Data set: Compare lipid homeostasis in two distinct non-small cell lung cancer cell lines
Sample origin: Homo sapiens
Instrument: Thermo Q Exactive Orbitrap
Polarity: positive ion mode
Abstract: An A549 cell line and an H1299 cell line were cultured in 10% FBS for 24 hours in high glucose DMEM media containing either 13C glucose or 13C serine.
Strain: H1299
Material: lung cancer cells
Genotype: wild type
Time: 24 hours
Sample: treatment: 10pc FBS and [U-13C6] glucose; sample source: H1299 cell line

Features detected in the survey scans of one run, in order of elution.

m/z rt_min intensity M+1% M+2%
666.2654 9.96 3.4e5 22 34
905.4792 9.96 3.4e5 95 -
669.2754 9.96 3.1e5 37 -
536.4089 10.14 3.5e5 29 4
642.2120 10.67 1.2e6 58 36
571.3978 10.74 4.0e5 33 7
577.4179 10.75 6.9e5 28 6
766.5446 10.87 7.4e5 44 11
744.5624 10.88 1.9e6 45 11
678.4709 10.88 7.2e5 64 25
647.5120 10.91 3.8e5 36 15
781.9115 10.92 3.4e5 81 -
657.2347 10.93 6.3e5 27 6
770.9210 10.93 5.5e5 91 -
523.2995 10.94 1.6e6 43 9
675.6760 10.94 2.2e6 47 10
1065.7049 10.94 6.4e5 61 23
678.9034 10.95 1.9e6 75 -
1378.7827 10.95 1.4e6 74 31
680.8889 10.95 3.6e5 71 -
1356.8009 10.96 1.1e6 70 31
669.8982 10.96 6.9e5 79 -
689.8942 10.97 5.4e5 68 -
700.8851 10.97 5.2e5 71 -
884.5443 10.99 7.0e5 55 -
621.3105 11.01 2.8e6 33 7
638.3370 11.02 8.2e5 32 7
612.1634 11.03 3.0e5 49 -
744.5624 11.05 2.8e6 47 10
862.6258 11.05 1.2e6 53 14
766.5442 11.05 9.5e5 45 14
868.6458 11.05 6.0e5 47 15
700.5725 11.05 4.0e5 46 13
1168.7724 11.05 3.6e5 54 51
882.6927 11.05 3.6e5 66 104
520.5089 11.05 3.6e5 38 -
1187.7445 11.05 3.3e5 54 39
1174.7925 11.05 3.3e5 86 -
886.7060 11.05 3.1e5 46 61
1153.7222 11.06 9.9e5 61 26
